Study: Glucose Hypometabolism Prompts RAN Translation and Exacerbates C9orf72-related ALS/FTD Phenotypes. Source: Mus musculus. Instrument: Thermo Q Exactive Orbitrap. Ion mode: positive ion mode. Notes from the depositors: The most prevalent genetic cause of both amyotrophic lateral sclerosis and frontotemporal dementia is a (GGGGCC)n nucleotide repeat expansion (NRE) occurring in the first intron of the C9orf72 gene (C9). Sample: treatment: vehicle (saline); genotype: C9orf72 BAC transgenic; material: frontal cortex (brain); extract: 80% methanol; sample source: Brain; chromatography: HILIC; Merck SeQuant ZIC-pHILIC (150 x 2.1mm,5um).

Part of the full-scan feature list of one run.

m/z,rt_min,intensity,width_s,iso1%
202.143,15.15,1.8e4,147,-
168.113,15.15,1.8e4,44,-
215.015,15.17,2.0e5,16,-
316.050,15.17,3.9e4,25,-
182.031,15.17,2.7e4,305,-
252.971,15.17,2.3e4,25,-
230.989,15.17,1.7e4,9,-
236.997,15.19,1.5e5,21,-
258.979,15.24,2.0e4,22,-
229.031,15.26,2.2e4,5,-
154.060,15.26,1.9e4,65,-
432.886,15.26,1.6e4,21,-
74.071,15.28,2.5e4,69,-
178.086,15.28,2.0e4,256,-
151.050,15.28,1.7e4,74,-
133.076,15.32,2.1e4,17,-
160.133,15.32,1.6e4,43,-
163.139,15.34,4.3e4,32,-
138.102,15.34,1.8e4,15,-
446.082,15.37,6.3e4,12,-
153.065,15.37,4.6e4,290,-
183.112,15.37,1.9e4,28,-
181.096,15.39,3.0e4,301,-
354.283,15.39,2.1e4,193,-
212.084,15.41,3.2e4,32,-
140.001,15.41,2.8e4,284,-
143.117,15.41,2.4e4,315,-
184.107,15.41,2.2e4,162,-
331.001,15.41,1.9e4,70,-
163.086,15.41,1.9e4,229,-
131.081,15.43,8.6e4,364,-
155.081,15.43,8.1e4,374,-
123.091,15.43,4.1e4,353,-
94.065,15.43,3.4e4,353,-
97.039,15.43,3.4e4,328,-
508.043,15.43,2.6e4,14,-
143.126,15.43,2.4e4,322,-
168.076,15.43,2.1e4,200,-
118.122,15.43,1.7e4,131,-
143.081,15.45,7.3e4,372,-
